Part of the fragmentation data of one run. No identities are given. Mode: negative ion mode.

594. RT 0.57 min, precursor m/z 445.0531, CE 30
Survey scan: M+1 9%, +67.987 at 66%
-----
112.9853 -> I=1000
173.1040 -> I=330
180.9728 -> I=38
241.0913 -> I=290
-----

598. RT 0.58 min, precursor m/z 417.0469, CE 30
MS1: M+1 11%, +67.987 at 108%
-----
112.9854 -> I=1000
128.9594 -> I=10
145.0980 -> I=188
154.0622 -> I=12
180.9727 -> I=74
213.0852 -> I=555
-----

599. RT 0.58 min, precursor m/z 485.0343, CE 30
-----
112.9853 -> I=1000
145.0979 -> I=68
180.9727 -> I=152
213.0852 -> I=326
248.9599 -> I=42
281.0721 -> I=15
-----

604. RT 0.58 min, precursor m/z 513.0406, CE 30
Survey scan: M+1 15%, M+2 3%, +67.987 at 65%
-----
112.9853 -> I=1000
172.0225 -> I=15
173.1040 -> I=165
180.9727 -> I=101
241.0913 -> I=218
248.9602 -> I=17
-----

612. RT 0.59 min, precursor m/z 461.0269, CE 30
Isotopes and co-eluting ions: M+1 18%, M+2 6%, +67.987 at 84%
-----
104.0350 -> I=47
105.0382 -> I=11
112.9854 -> I=1000
131.0462 -> I=13
172.0225 -> I=132
173.0261 -> I=57
173.1040 -> I=534
180.9730 -> I=33
241.0913 -> I=416
258.0699 -> I=14
-----

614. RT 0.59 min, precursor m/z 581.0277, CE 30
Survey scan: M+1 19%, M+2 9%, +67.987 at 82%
-----
104.0354 -> I=30
112.9854 -> I=1000
113.9890 -> I=14
142.0116 -> I=12
154.0618 -> I=15
172.0222 -> I=70
173.0260 -> I=30
173.1039 -> I=71
180.9727 -> I=163
241.0912 -> I=174
244.0306 -> I=11
248.9601 -> I=75
-----

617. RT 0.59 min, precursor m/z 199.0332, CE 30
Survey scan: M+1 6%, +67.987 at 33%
-----
113.0354 -> I=231
114.0194 -> I=74
131.0458 -> I=1000
132.0299 -> I=41
-----

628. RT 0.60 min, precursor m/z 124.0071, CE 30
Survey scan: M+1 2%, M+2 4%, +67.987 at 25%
-----
79.9572 -> I=70
124.0070 -> I=1000
-----

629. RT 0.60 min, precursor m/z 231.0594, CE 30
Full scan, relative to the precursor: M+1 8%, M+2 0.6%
-----
74.0246 -> I=41
104.0351 -> I=1000
231.0593 -> I=65
-----

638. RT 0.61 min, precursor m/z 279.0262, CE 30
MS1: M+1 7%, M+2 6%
-----
88.0403 -> I=40
115.0035 -> I=22
124.0071 -> I=128
132.0299 -> I=1000
-----

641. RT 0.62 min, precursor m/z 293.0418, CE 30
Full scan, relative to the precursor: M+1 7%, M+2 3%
-----
102.0559 -> I=45
124.0071 -> I=613
128.0351 -> I=102
146.0455 -> I=1000
293.0409 -> I=22
-----

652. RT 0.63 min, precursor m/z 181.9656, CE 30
-----
124.0070 -> I=1000
181.9657 -> I=37
-----

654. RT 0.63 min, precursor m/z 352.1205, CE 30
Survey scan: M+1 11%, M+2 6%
-----
124.0070 -> I=1000
146.0458 -> I=21
183.9621 -> I=16
-----

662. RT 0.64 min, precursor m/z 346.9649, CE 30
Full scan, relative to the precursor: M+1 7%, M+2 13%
-----
74.0068 -> I=20
80.9651 -> I=62
112.9369 -> I=11
120.0124 -> I=14
124.0071 -> I=51
136.0071 -> I=224
199.9688 -> I=1000
221.9509 -> I=13
-----

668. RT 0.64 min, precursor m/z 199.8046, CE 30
-----
74.0069 -> I=392
74.9911 -> I=13
80.9650 -> I=842
112.9370 -> I=116
120.0123 -> I=297
136.0071 -> I=1000
138.9524 -> I=17
162.8389 -> I=54
164.8361 -> I=54
199.8046 -> I=154
-----

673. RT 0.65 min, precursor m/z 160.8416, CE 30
-----
59.0137 -> I=11
73.0294 -> I=14
85.0292 -> I=6
160.8416 -> I=1000
-----

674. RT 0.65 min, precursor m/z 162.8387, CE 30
-----
59.0137 -> I=27
103.0034 -> I=35
162.8386 -> I=1000
-----

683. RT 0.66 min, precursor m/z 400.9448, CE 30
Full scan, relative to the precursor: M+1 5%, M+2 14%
-----
74.0068 -> I=19
80.9650 -> I=51
120.0123 -> I=13
124.0072 -> I=32
126.0028 -> I=12
136.0071 -> I=173
199.9688 -> I=1000
-----

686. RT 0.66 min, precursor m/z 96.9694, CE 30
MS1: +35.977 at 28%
-----
41.9984 -> I=10
78.9589 -> I=734
96.9694 -> I=1000
-----

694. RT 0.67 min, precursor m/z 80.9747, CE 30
-----
44.9982 -> I=422
53.9570 -> I=71
80.9742 -> I=1000
-----

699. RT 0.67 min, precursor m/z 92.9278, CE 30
-----
92.9278 -> I=1000
-----

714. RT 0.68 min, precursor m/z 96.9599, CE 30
-----
78.9589 -> I=460
96.9599 -> I=1000
-----

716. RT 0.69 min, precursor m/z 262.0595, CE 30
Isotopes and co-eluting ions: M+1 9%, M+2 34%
-----
74.0253 -> I=384
92.9279 -> I=1000
94.9249 -> I=375
98.0244 -> I=534
101.0240 -> I=325
104.0576 -> I=394
116.0354 -> I=524
124.0068 -> I=418
128.0358 -> I=570
145.0618 -> I=652
145.1070 -> I=372
146.0450 -> I=501
164.0392 -> I=374
168.0273 -> I=605
172.0071 -> I=343
220.9048 -> I=370
225.9870 -> I=459
-----

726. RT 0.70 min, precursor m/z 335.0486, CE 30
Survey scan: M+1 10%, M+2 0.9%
-----
167.0206 -> I=1000
-----

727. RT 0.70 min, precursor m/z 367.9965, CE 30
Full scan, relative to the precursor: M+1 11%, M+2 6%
-----
74.0068 -> I=28
80.9650 -> I=83
94.9248 -> I=11
110.9758 -> I=14
112.9372 -> I=20
120.0122 -> I=24
124.0072 -> I=111
136.0071 -> I=225
199.9688 -> I=1000
221.9512 -> I=51
-----

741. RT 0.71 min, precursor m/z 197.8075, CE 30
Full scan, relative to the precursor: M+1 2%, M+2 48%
-----
124.0074 -> I=12
160.8418 -> I=248
162.8387 -> I=636
197.8075 -> I=1000
-----

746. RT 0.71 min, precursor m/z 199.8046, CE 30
-----
74.0069 -> I=389
74.9907 -> I=12
80.9650 -> I=861
112.9370 -> I=129
120.0122 -> I=298
136.0071 -> I=1000
138.9525 -> I=19
162.8388 -> I=77
164.8356 -> I=73
199.8046 -> I=185
-----

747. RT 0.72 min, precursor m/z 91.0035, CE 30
-----
44.9981 -> I=1000
72.9931 -> I=12
-----

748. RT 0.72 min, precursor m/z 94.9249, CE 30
-----
94.9248 -> I=1000
94.9807 -> I=51
95.0249 -> I=14
-----

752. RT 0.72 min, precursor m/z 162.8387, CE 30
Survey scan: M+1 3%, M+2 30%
-----
59.0137 -> I=9
71.0138 -> I=5
73.0294 -> I=7
103.0035 -> I=10
104.0350 -> I=9
105.0193 -> I=6
119.0503 -> I=7
162.8387 -> I=1000
-----

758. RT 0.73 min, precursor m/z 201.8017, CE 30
-----
74.0069 -> I=408
75.0055 -> I=23
75.0101 -> I=73
76.0027 -> I=277
76.9868 -> I=14
80.9650 -> I=1000
81.9642 -> I=48
81.9695 -> I=14
82.9608 -> I=556
82.9692 -> I=78
112.9371 -> I=47
114.9327 -> I=170
120.0122 -> I=263
121.0160 -> I=94
122.0077 -> I=183
136.0071 -> I=783
137.0107 -> I=272
138.0022 -> I=579
164.8358 -> I=264
166.8326 -> I=90
173.0559 -> I=15
201.8016 -> I=412
-----

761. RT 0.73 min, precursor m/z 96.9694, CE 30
-----
78.9589 -> I=695
96.9692 -> I=1000
-----

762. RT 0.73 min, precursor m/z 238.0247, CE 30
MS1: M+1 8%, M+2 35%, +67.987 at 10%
-----
80.9650 -> I=13
93.0342 -> I=12
150.8928 -> I=256
163.0393 -> I=26
173.9628 -> I=18
180.0662 -> I=1000
202.0484 -> I=52
219.9288 -> I=25
238.0247 -> I=136
-----

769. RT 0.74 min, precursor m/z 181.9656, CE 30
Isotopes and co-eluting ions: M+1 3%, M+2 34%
-----
61.9882 -> I=38
96.9599 -> I=36
124.0071 -> I=1000
124.9911 -> I=12
181.9664 -> I=37
-----

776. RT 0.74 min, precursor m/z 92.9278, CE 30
-----
92.9278 -> I=1000
-----

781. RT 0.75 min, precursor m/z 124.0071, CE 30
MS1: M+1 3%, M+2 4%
-----
79.9572 -> I=71
124.0070 -> I=1000
-----

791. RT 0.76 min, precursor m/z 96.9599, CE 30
-----
78.9589 -> I=231
96.9599 -> I=1000
-----

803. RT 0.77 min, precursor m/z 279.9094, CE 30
-----
88.0406 -> I=23
89.0244 -> I=16
94.9251 -> I=17
110.9755 -> I=310
111.0201 -> I=18
124.0077 -> I=36
128.0349 -> I=17
132.0299 -> I=298
133.0140 -> I=142
134.9191 -> I=92
146.0457 -> I=132
154.0624 -> I=14
168.0271 -> I=18
192.8776 -> I=49
195.0503 -> I=45
199.9683 -> I=22
211.9714 -> I=18
221.9278 -> I=36
221.9507 -> I=1000
243.0619 -> I=26
243.9594 -> I=21
279.9104 -> I=34
-----

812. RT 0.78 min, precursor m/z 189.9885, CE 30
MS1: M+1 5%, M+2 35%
-----
61.9883 -> I=30
88.0402 -> I=66
102.9485 -> I=29
105.0190 -> I=11
115.0033 -> I=18
131.0458 -> I=12
132.0300 -> I=1000
133.0142 -> I=25
143.8649 -> I=182
146.9388 -> I=11
154.0140 -> I=12
161.8756 -> I=15
-----

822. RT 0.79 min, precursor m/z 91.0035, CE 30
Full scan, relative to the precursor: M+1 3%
-----
44.9981 -> I=1000
-----

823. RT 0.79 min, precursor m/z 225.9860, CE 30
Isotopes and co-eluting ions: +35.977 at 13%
-----
91.9120 -> I=27
92.9284 -> I=17
93.0458 -> I=19
94.0807 -> I=17
96.0377 -> I=16
96.9691 -> I=26
126.0025 -> I=33
135.9017 -> I=84
145.9918 -> I=37
166.0178 -> I=139
167.0210 -> I=17
168.0008 -> I=18
168.0275 -> I=1000
205.7939 -> I=17
225.9865 -> I=125
-----

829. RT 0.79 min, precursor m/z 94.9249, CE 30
-----
41.9983 -> I=11
52.0158 -> I=11
94.9249 -> I=1000
-----

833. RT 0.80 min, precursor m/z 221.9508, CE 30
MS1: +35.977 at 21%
-----
79.9573 -> I=18
80.9648 -> I=18
94.9248 -> I=10
96.9600 -> I=115
112.0016 -> I=41
113.9990 -> I=11
124.0072 -> I=74
133.9227 -> I=11
134.9189 -> I=1000
146.0453 -> I=48
154.0116 -> I=66
154.0619 -> I=52
157.9891 -> I=128
160.9096 -> I=11
177.9357 -> I=45
204.9243 -> I=15
221.9507 -> I=457
-----

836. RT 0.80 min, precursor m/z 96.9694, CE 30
-----
78.9589 -> I=747
96.9690 -> I=1000
-----

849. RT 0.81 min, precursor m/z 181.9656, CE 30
-----
61.9881 -> I=35
94.9167 -> I=13
96.9598 -> I=32
124.0071 -> I=1000
181.9657 -> I=41
-----

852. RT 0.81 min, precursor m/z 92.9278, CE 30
-----
44.0103 -> I=11
44.9980 -> I=16
47.0025 -> I=14
92.9279 -> I=1000
-----

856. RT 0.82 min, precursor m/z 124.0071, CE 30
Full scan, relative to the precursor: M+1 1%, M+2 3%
-----
79.9572 -> I=71
124.0070 -> I=1000
-----

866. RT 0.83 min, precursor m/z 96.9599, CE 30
-----
78.9589 -> I=145
96.9598 -> I=1000
-----

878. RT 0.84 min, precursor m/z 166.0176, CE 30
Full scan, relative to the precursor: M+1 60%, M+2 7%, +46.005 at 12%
-----
79.9571 -> I=36
80.9651 -> I=14
102.0559 -> I=16
106.9807 -> I=40
124.0060 -> I=24
166.0175 -> I=1000
-----

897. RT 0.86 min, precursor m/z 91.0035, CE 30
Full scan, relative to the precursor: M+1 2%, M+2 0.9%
-----
44.9981 -> I=1000
-----

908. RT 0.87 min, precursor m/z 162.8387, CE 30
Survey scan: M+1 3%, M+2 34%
-----
59.0138 -> I=10
91.0549 -> I=8
104.0352 -> I=11
162.8387 -> I=1000
-----

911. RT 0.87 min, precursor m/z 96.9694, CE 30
-----
78.9589 -> I=1000
-----

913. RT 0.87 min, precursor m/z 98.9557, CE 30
-----
55.0189 -> I=25
71.0139 -> I=7
80.9632 -> I=5
98.9559 -> I=1000
-----

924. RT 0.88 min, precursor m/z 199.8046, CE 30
-----
74.0068 -> I=394
74.9909 -> I=10
80.9650 -> I=872
112.9370 -> I=139
120.0122 -> I=293
131.0463 -> I=15
132.0305 -> I=26
136.0071 -> I=1000
138.9527 -> I=11
162.8386 -> I=40
164.8352 -> I=32
199.8043 -> I=85
-----

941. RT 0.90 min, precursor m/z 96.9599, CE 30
-----
78.9589 -> I=25
96.9599 -> I=1000
-----

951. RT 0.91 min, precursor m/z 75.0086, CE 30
-----
72.9930 -> I=14
75.0086 -> I=1000
-----

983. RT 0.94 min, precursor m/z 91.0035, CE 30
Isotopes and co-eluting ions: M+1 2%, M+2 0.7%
-----
44.9981 -> I=1000
-----

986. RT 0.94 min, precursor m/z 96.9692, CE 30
-----
78.9590 -> I=1000
-----

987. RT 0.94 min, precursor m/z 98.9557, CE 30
-----
55.0190 -> I=21
71.0139 -> I=10
98.9559 -> I=1000
-----

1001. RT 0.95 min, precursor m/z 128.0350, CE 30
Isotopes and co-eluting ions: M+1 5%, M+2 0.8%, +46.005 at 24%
-----
84.0453 -> I=6
128.0349 -> I=1000
-----

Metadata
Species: Mus musculus
MS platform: Thermo Orbitrap Exploris 120
This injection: extract: 80% methanol-water; strain: C57BL/6J; material: ileal contents; time: 8 weeks; dose: 0 mg/kg; treatment: saline control (gavage)
Title: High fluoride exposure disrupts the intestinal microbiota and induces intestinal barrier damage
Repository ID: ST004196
